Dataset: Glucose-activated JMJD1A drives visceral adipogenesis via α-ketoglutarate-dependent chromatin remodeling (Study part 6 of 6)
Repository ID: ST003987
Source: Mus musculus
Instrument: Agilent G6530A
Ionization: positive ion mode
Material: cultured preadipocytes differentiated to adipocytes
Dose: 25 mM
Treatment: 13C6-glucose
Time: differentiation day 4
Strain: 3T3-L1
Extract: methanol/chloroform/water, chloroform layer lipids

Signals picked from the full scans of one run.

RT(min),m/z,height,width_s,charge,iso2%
1.43,611.193,2.9e2,17,-,-
1.44,279.160,6.6e2,34,-,-
1.44,175.116,5.2e2,11,-,-
1.44,739.045,2.7e2,9,-,-
1.46,421.126,1.1e3,31,-,-
1.46,439.087,5.8e2,13,-,-
1.46,420.131,4.8e2,9,-,-
1.46,148.074,2.9e2,6,-,-
1.47,206.071,6.1e2,12,-,-
1.47,593.178,5.3e2,11,-,-
1.47,584.197,3.5e2,11,-,-
1.48,225.132,5.1e2,6,-,-
1.49,403.111,5.2e2,13,-,-
1.50,225.197,4.1e2,7,-,-
1.52,517.104,3.8e2,15,-,-
1.53,441.083,3.0e2,17,-,-
1.54,225.129,5.3e2,7,-,-
1.56,130.160,7.9e2,37,-,-
1.56,224.184,3.3e2,7,-,-
1.57,111.090,4.1e2,10,-,-
1.58,237.181,2.8e2,8,-,-
1.59,400.285,4.6e2,12,-,-
1.59,148.097,4.3e2,3,-,-
1.61,158.151,3.6e2,5,-,-
1.62,128.071,2.8e2,8,-,-
1.64,165.075,4.6e2,5,-,-
1.68,225.133,5.3e2,3,-,-
1.69,400.288,6.4e2,12,1,-
1.69,296.243,4.4e2,62,-,-
1.69,392.290,3.2e2,6,-,-
1.70,414.299,3.6e2,7,-,-
1.70,365.356,3.3e2,6,-,-
1.71,133.086,4.0e2,7,-,-
1.71,205.144,3.1e2,25,-,-
1.71,145.125,2.9e2,4,-,-
1.73,386.270,6.9e2,21,1,-
1.73,312.328,3.3e2,3,-,-
1.74,436.340,4.6e2,50,-,-
1.75,172.147,7.8e2,39,-,-
1.77,221.037,3.1e2,7,-,-
